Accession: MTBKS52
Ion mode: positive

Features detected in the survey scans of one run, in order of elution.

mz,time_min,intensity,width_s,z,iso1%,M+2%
534.452,17.11,4.2e1,4,-,-,-
512.486,17.11,4.1e1,4,-,-,-
872.496,17.11,3.5e1,8,-,-,-
539.494,17.11,2.7e1,5,-,-,-
326.860,17.11,2.5e1,6,-,-,-
498.870,17.11,2.3e1,4,-,-,-
605.845,17.11,1.7e1,7,-,-,-
690.609,17.12,5.4e1,4,-,-,-
549.475,17.12,5.2e1,6,-,-,-
637.587,17.12,5.1e1,10,-,-,-
663.603,17.12,4.7e1,11,-,-,-
522.463,17.12,4.2e1,18,-,-,-
712.590,17.12,4.1e1,5,-,-,-
577.505,17.12,5.1e1,8,-,-,-
686.589,17.12,4.6e1,4,-,-,-
599.488,17.12,4.3e1,8,-,-,-
469.897,17.12,4.1e1,5,-,-,-
560.468,17.12,3.9e1,5,-,-,-
508.446,17.12,3.8e1,7,-,-,-
570.547,17.12,3.7e1,15,-,-,-
215.122,17.12,3.4e1,6,-,-,-
484.444,17.12,1.7e1,5,-,-,-
500.478,17.12,1.7e1,4,-,-,-
569.818,17.12,1.6e1,7,-,-,-
614.492,17.13,4.3e1,5,-,-,-
710.608,17.13,3.4e1,9,-,-,-
726.610,17.13,3.2e1,3,1,53,-
533.431,17.13,2.9e1,6,-,-,-
544.451,17.13,2.8e1,6,-,-,-
527.502,17.13,2.1e1,6,-,-,-
873.503,17.13,1.5e1,3,-,-,-
548.468,17.14,5.3e1,16,-,-,-
627.512,17.14,3.4e1,6,-,-,-
523.457,17.14,2.7e1,6,-,-,-
146.980,17.14,2.6e1,4,-,-,-
617.532,17.15,5.4e1,6,-,-,-
700.597,17.15,4.8e1,8,-,-,-
534.460,17.15,3.8e1,6,-,-,-
546.454,17.15,3.7e1,7,-,-,-
103.963,17.15,2.1e1,8,-,-,-
714.622,17.16,4.9e1,9,-,-,-
567.512,17.16,4.8e1,8,-,-,-
774.689,17.16,3.1e1,5,-,-,-
400.289,17.16,1.8e1,4,-,-,-
644.856,17.16,1.4e1,5,-,-,-
645.557,17.17,5.3e1,13,-,-,-
273.160,17.17,5.3e1,18,-,-,-
559.439,17.17,3.0e1,3,-,-,-
556.411,17.17,1.6e1,3,-,-,-
530.788,17.17,1.6e1,4,-,-,-
633.563,17.17,5.4e1,4,-,-,-
526.489,17.17,4.9e1,13,-,-,-
600.497,17.17,4.6e1,4,-,-,-
613.498,17.17,4.5e1,6,-,-,-
532.435,17.17,3.5e1,5,-,-,-
641.521,17.17,3.2e1,5,-,-,-
146.984,17.17,2.9e1,25,-,-,-
186.144,17.17,1.8e1,5,-,-,-
651.605,17.18,4.6e1,6,-,-,-
684.582,17.18,4.3e1,6,-,-,-
601.487,17.18,3.5e1,5,-,-,-
510.470,17.18,3.1e1,4,-,-,-
694.644,17.19,4.6e1,5,-,-,-
572.472,17.19,3.2e1,11,-,-,-
506.435,17.19,3.0e1,4,-,-,-
703.619,17.19,2.7e1,5,-,-,-
598.570,17.19,2.6e1,3,-,-,-
680.632,17.20,5.2e1,4,-,-,-
720.609,17.20,5.1e1,3,-,-,-
487.327,17.20,4.8e1,6,-,-,-
698.607,17.20,4.7e1,4,-,-,-
575.486,17.20,3.5e1,3,-,-,-
494.421,17.20,2.6e1,4,-,-,-
462.817,17.20,1.5e1,5,-,-,-
438.358,17.20,9.1e0,4,-,-,-
524.481,17.21,5.1e1,7,-,-,-
597.558,17.21,4.7e1,4,-,-,-
229.135,17.21,3.6e1,24,-,-,-
748.687,17.21,3.0e1,5,-,-,-
498.466,17.21,2.9e1,10,-,-,-
860.540,17.21,2.9e1,5,-,-,-
559.457,17.21,2.8e1,5,-,-,-
112.092,17.21,2.0e1,8,-,-,-
569.804,17.21,1.6e1,5,-,-,-
273.154,17.22,5.0e1,5,-,-,-
567.520,17.22,4.6e1,5,-,-,-
760.684,17.22,3.4e1,7,-,-,-
304.959,17.22,3.4e1,8,-,-,-
102.132,17.22,3.0e1,7,-,-,-
368.363,17.22,2.9e1,3,-,-,-
711.618,17.22,2.7e1,4,-,-,-
197.974,17.22,2.2e1,12,-,-,-
625.470,17.22,1.8e1,3,-,-,-
560.469,17.23,4.2e1,3,-,-,-
551.494,17.23,3.9e1,4,-,-,-
496.443,17.23,3.8e1,8,-,-,-
821.471,17.23,3.8e1,6,-,-,-
731.651,17.23,3.5e1,5,-,-,-
566.841,17.23,2.9e1,6,-,-,-
484.446,17.23,2.0e1,3,-,-,-
615.497,17.23,4.8e1,10,-,-,-
625.585,17.23,4.1e1,5,-,-,-
659.557,17.24,4.9e1,3,-,-,-
682.612,17.24,4.7e1,4,-,-,-
355.264,17.24,4.4e1,10,-,-,-
737.690,17.24,1.9e1,7,-,-,-
977.673,17.24,1.5e1,4,-,-,-
647.567,17.25,5.6e1,8,-,-,-
718.639,17.25,5.0e1,8,-,-,-
575.479,17.25,4.5e1,4,-,-,-
589.493,17.25,4.4e1,4,-,-,-
728.640,17.25,3.9e1,5,-,-,-
700.614,17.26,5.6e1,7,-,-,-
422.315,17.26,3.7e1,5,-,-,-
555.507,17.26,2.4e1,5,-,-,-
717.651,17.26,2.2e1,4,-,-,-
536.483,17.27,4.6e1,8,-,-,-
521.445,17.27,2.9e1,7,-,-,-
581.524,17.28,5.3e1,6,-,-,-
728.653,17.28,2.9e1,4,-,-,-
484.455,17.28,2.0e1,5,-,-,-
526.401,17.28,1.7e1,4,-,-,-
707.430,17.28,1.3e1,6,-,-,-
173.077,17.28,1.0e1,3,-,-,-
631.524,17.28,4.9e1,5,-,-,-
643.530,17.28,4.7e1,15,-,-,-
684.575,17.28,4.6e1,11,-,-,-
682.577,17.28,4.4e1,8,-,-,-
587.483,17.28,3.2e1,5,-,-,-
570.416,17.28,3.0e1,3,-,-,-
575.364,17.28,2.8e1,7,-,-,-
547.453,17.28,2.7e1,5,-,-,-
427.275,17.28,2.4e1,5,-,-,-
617.515,17.29,5.4e1,7,-,-,-
742.426,17.29,4.9e1,3,-,-,-
661.586,17.29,4.9e1,7,-,-,-
577.500,17.29,4.7e1,6,-,-,-
569.536,17.29,3.3e1,4,-,-,-
859.552,17.29,2.1e1,5,-,-,-
413.239,17.30,5.5e1,5,-,-,-
710.619,17.30,4.8e1,10,-,-,-
614.502,17.30,4.7e1,7,-,-,-
563.482,17.30,4.4e1,15,-,-,-
586.478,17.30,3.7e1,3,-,-,-
732.638,17.30,3.6e1,4,-,-,-
215.123,17.30,3.1e1,5,-,-,-
537.884,17.30,2.5e1,5,-,-,-
704.626,17.31,5.2e1,4,-,-,-
664.401,17.31,4.3e1,7,-,-,-
754.654,17.31,2.7e1,9,-,-,-
747.443,17.31,2.6e1,4,-,-,-
548.476,17.32,5.5e1,8,-,-,-
708.673,17.32,4.6e1,4,-,-,-
670.560,17.32,4.5e1,6,-,-,-
102.130,17.32,3.6e1,7,-,-,-
701.610,17.32,2.7e1,6,-,-,-
713.603,17.32,2.3e1,8,-,-,-
442.278,17.33,5.7e1,5,-,-,-
579.507,17.33,5.5e1,7,-,-,-
589.485,17.33,5.0e1,4,-,-,-
510.458,17.33,3.8e1,8,-,-,-
533.440,17.33,3.7e1,4,-,-,-
520.434,17.33,3.0e1,7,-,-,-
743.644,17.33,2.1e1,5,-,-,-
436.349,17.33,1.2e1,3,-,-,-
611.558,17.34,4.7e1,4,-,-,-
532.446,17.34,3.1e1,12,-,-,-
718.630,17.34,4.9e1,3,-,-,-
362.906,17.34,4.8e1,13,-,-,-
732.652,17.34,4.3e1,6,-,-,-
561.476,17.34,3.6e1,4,-,-,-
326.862,17.34,2.7e1,5,-,-,-
467.391,17.34,1.1e1,4,-,-,-
540.506,17.35,5.3e1,14,-,-,-
601.495,17.35,4.2e1,13,-,-,-
823.482,17.35,2.7e1,2,-,-,-
518.422,17.35,2.5e1,3,-,-,-
559.445,17.35,2.4e1,5,-,-,-
544.442,17.35,2.4e1,5,-,-,-
494.435,17.35,2.2e1,5,-,-,-
503.386,17.35,2.2e1,6,-,-,-
400.286,17.35,1.9e1,5,-,-,-
629.525,17.36,4.8e1,13,-,-,-
689.605,17.36,3.8e1,9,-,-,-
455.288,17.36,3.4e1,2,-,-,-
709.647,17.36,1.7e1,4,-,-,-
529.393,17.36,1.6e1,3,-,-,-
129.990,17.37,5.2e1,47,-,-,-
413.245,17.37,5.0e1,4,-,-,-
534.463,17.37,4.7e1,14,-,-,-
586.496,17.37,4.4e1,4,-,-,-
583.553,17.37,3.9e1,13,-,-,-
510.469,17.37,3.7e1,4,-,-,-
685.126,17.37,2.6e1,2,-,-,-
792.590,17.37,1.8e1,4,-,-,-
615.498,17.38,4.3e1,4,-,-,-
612.595,17.38,2.9e1,5,-,-,-
711.616,17.38,2.3e1,3,-,-,-
717.625,17.38,2.2e1,4,-,-,-
197.978,17.38,1.9e1,4,-,-,-
565.503,17.39,5.1e1,5,-,-,-
534.457,17.39,4.1e1,6,-,-,-
546.453,17.39,3.6e1,5,-,-,-
759.615,17.39,1.7e1,5,-,-,-
173.074,17.39,1.1e1,4,-,-,-
560.479,17.39,3.9e1,5,-,-,-
758.653,17.39,3.9e1,3,-,-,-
304.961,17.39,3.7e1,3,-,-,-
703.503,17.39,2.5e1,8,-,-,-
631.548,17.40,4.9e1,5,-,-,-
551.485,17.40,4.5e1,12,-,-,-
522.457,17.40,4.4e1,7,-,-,-
684.153,17.40,4.3e1,7,-,-,-
615.507,17.40,4.1e1,4,-,-,-
102.098,17.40,2.8e1,4,-,-,-
555.528,17.40,2.7e1,3,-,-,-
673.831,17.40,1.7e1,4,-,-,-
656.549,17.41,5.3e1,5,-,-,-
574.489,17.41,4.7e1,3,-,-,-
698.582,17.41,4.6e1,5,-,-,-
700.604,17.41,4.5e1,8,-,-,-
553.498,17.41,4.5e1,3,-,-,-
698.165,17.41,3.7e1,8,1,59,-
605.855,17.41,2.5e1,7,-,-,-
752.643,17.41,2.3e1,5,-,-,-
585.464,17.41,2.3e1,3,-,-,-
186.146,17.41,2.3e1,6,-,-,-
530.433,17.41,1.9e1,8,-,-,-
651.583,17.42,5.3e1,4,-,-,-
679.642,17.42,3.9e1,5,-,-,-
455.285,17.42,3.5e1,7,-,-,-
647.564,17.43,5.6e1,8,-,-,-
591.517,17.43,5.3e1,9,-,-,-
708.610,17.43,4.4e1,5,-,-,-
520.441,17.43,3.4e1,6,-,-,-
514.490,17.43,2.4e1,4,-,-,-
508.898,17.43,2.4e1,5,-,-,-
433.301,17.43,2.1e1,8,-,-,-
642.534,17.44,5.0e1,11,-,-,-
668.571,17.44,4.9e1,4,-,-,-
626.518,17.44,4.3e1,3,-,-,-
597.571,17.44,3.7e1,6,-,-,-
539.483,17.44,3.6e1,5,-,-,-
627.507,17.44,2.9e1,3,-,-,-
772.669,17.44,2.4e1,5,-,-,-
700.157,17.44,2.2e1,6,-,-,-
326.859,17.44,2.2e1,4,-,-,-
704.619,17.45,5.7e1,7,-,-,-
651.599,17.45,4.3e1,10,-,-,-
560.465,17.45,4.3e1,5,-,-,-
598.578,17.45,3.4e1,4,-,-,-
401.919,17.45,3.0e1,7,-,-,-
509.444,17.45,2.0e1,7,-,-,-
273.158,17.45,5.4e1,13,-,-,-
419.288,17.45,4.7e1,7,-,-,-
637.595,17.45,4.7e1,5,-,-,-
657.544,17.45,4.2e1,12,-,-,-
667.607,17.45,4.2e1,4,-,-,-
675.609,17.45,4.1e1,7,-,-,-
687.457,17.45,3.2e1,3,-,-,-
102.092,17.45,2.6e1,8,-,-,-
875.614,17.45,1.5e1,5,-,-,-
645.548,17.46,5.3e1,6,-,-,-
704.642,17.46,5.2e1,6,-,-,-
575.480,17.46,4.4e1,8,-,-,-
738.643,17.46,3.2e1,13,-,-,-
537.881,17.46,2.4e1,7,-,-,-
527.501,17.46,1.9e1,13,-,-,-
548.468,17.47,4.8e1,6,-,-,-
539.494,17.47,3.5e1,6,-,-,-
724.622,17.47,3.5e1,3,-,-,-
259.142,17.47,1.3e1,11,-,-,-
631.533,17.48,5.7e1,13,-,-,-
601.503,17.48,3.8e1,7,-,-,-
527.485,17.48,2.3e1,4,-,-,-
569.813,17.48,1.9e1,3,-,-,-
537.475,17.49,3.9e1,8,-,-,-
102.133,17.49,2.7e1,8,-,-,-
496.458,17.49,2.7e1,6,-,-,-
788.405,17.49,1.8e1,2,-,-,-
519.406,17.49,1.6e1,4,-,-,-
692.363,17.50,4.3e1,4,-,-,-
508.444,17.50,3.2e1,10,-,-,-
577.494,17.50,5.5e1,8,-,-,-
605.537,17.50,5.3e1,6,-,-,-
536.478,17.50,4.7e1,5,-,-,-
681.557,17.50,3.5e1,5,-,-,-
611.586,17.50,2.9e1,3,-,-,-
717.620,17.50,2.7e1,4,-,-,-
721.696,17.50,2.0e1,6,-,-,-
820.528,17.50,1.9e1,3,-,-,-
688.611,17.51,5.6e1,7,-,-,-
656.554,17.51,5.3e1,12,-,-,-
600.488,17.51,4.8e1,10,-,-,-
486.460,17.51,1.5e1,5,-,-,-
581.527,17.52,5.6e1,4,-,-,-
469.895,17.52,4.4e1,12,-,-,-
229.134,17.52,3.2e1,6,-,-,-
554.517,17.53,5.5e1,9,1,46,-
647.564,17.53,5.4e1,2,-,-,-
595.541,17.53,5.3e1,6,-,-,-
579.517,17.53,5.2e1,5,-,-,-
524.475,17.53,5.1e1,11,-,-,-
643.542,17.53,4.3e1,6,-,-,-
714.624,17.53,3.7e1,10,-,-,-
740.633,17.53,3.0e1,5,-,-,-
691.629,17.53,2.7e1,10,-,-,-
492.426,17.53,1.9e1,4,-,-,-
741.830,17.53,1.8e1,3,-,-,-
696.603,17.54,5.5e1,3,-,-,-
700.590,17.54,5.1e1,10,-,-,-
565.506,17.54,4.3e1,5,-,-,-
685.575,17.54,3.2e1,5,-,-,-
523.443,17.54,3.2e1,5,-,-,-
724.606,17.54,3.0e1,3,-,-,-
585.460,17.54,2.6e1,5,-,-,-
511.455,17.54,2.3e1,5,-,-,-
543.421,17.54,2.2e1,7,-,-,-
699.600,17.54,2.2e1,5,-,-,-
103.959,17.54,1.8e1,5,-,-,-
509.447,17.54,1.8e1,4,-,-,-
170.095,17.54,1.2e1,3,-,-,-
633.558,17.55,5.5e1,6,-,-,-
588.494,17.55,5.2e1,16,-,-,-
628.523,17.55,4.8e1,10,-,-,-
603.517,17.55,4.4e1,4,-,-,-
673.577,17.55,3.9e1,6,-,-,-
570.545,17.55,3.8e1,9,-,-,-
726.625,17.55,2.9e1,4,-,-,-
536.470,17.56,4.9e1,5,-,-,-
534.461,17.56,4.7e1,9,-,-,-
684.585,17.56,4.5e1,6,-,-,-
413.241,17.56,4.3e1,4,-,-,-
532.454,17.56,2.6e1,3,-,-,-
186.149,17.56,2.2e1,5,-,-,-
112.092,17.56,2.1e1,3,-,-,-
669.573,17.56,4.4e1,4,-,-,-
612.593,17.56,3.6e1,2,-,-,-
546.456,17.56,3.4e1,8,-,-,-
728.639,17.56,3.3e1,8,-,-,-
519.425,17.56,2.0e1,4,-,-,-
517.399,17.56,1.8e1,5,-,-,-
663.404,17.56,1.7e1,3,-,-,-
704.618,17.57,5.1e1,2,-,-,-
659.561,17.57,4.7e1,9,-,-,-
657.543,17.57,4.1e1,4,-,-,-
563.480,17.57,4.0e1,12,-,-,-
549.468,17.57,3.3e1,5,-,-,-
703.620,17.57,3.0e1,6,-,-,-
523.453,17.57,2.9e1,6,-,-,-
784.685,17.57,1.4e1,5,-,-,-
591.501,17.58,5.3e1,7,-,-,-
462.813,17.58,1.7e1,3,-,-,-
553.496,17.59,3.7e1,4,-,-,-
326.863,17.59,2.5e1,7,-,-,-
542.519,17.59,2.5e1,3,-,-,-
197.975,17.59,2.0e1,2,-,-,-
469.899,17.60,4.8e1,4,-,-,-
105.961,17.60,4.3e1,5,-,-,-
563.490,17.60,3.7e1,8,-,-,-
733.647,17.60,3.0e1,7,-,-,-
112.089,17.60,2.2e1,4,-,-,-
598.781,17.60,2.1e1,3,-,-,-
442.267,17.60,1.6e1,4,-,-,-
462.824,17.61,2.2e1,3,-,-,-
571.439,17.61,2.1e1,5,-,-,-
776.667,17.61,2.4e1,4,-,-,-
528.523,17.61,1.6e1,4,-,-,-
670.563,17.62,3.8e1,11,-,-,-
649.594,17.62,3.8e1,6,-,-,-
611.578,17.62,3.3e1,3,-,-,-
823.457,17.62,2.9e1,3,-,-,-
572.475,17.62,2.8e1,5,-,-,-
705.520,17.62,2.8e1,3,-,-,-
702.601,17.63,5.0e1,4,-,-,-
682.599,17.63,5.0e1,9,-,-,-
567.524,17.63,4.7e1,6,-,-,-
666.768,17.63,4.1e1,6,-,-,-
669.548,17.63,4.1e1,3,-,-,-
680.645,17.64,5.5e1,7,-,-,-
1074.636,17.64,3.9e1,11,-,-,-
975.724,17.64,2.0e1,3,-,-,-
1043.686,17.64,1.9e1,4,-,-,-
487.335,17.64,1.8e1,4,-,-,-
524.467,17.65,3.3e1,4,-,-,-
141.139,17.65,3.0e1,4,-,-,-
585.462,17.65,2.9e1,4,-,-,-
496.448,17.65,2.0e1,4,-,-,-
673.834,17.66,5.7e1,12,-,-,-
877.766,17.66,5.1e1,5,-,-,-
605.533,17.66,4.7e1,3,-,-,-
642.535,17.66,4.5e1,5,-,-,-
553.506,17.66,3.6e1,4,-,-,-
687.596,17.66,2.6e1,7,-,-,-
567.849,17.66,2.3e1,4,-,-,-
803.740,17.66,2.3e1,3,-,-,-
1003.653,17.66,1.7e1,6,-,-,-
1110.679,17.67,5.5e1,9,-,-,-
938.678,17.67,5.4e1,9,-,-,-
1178.674,17.67,5.2e1,6,-,-,-
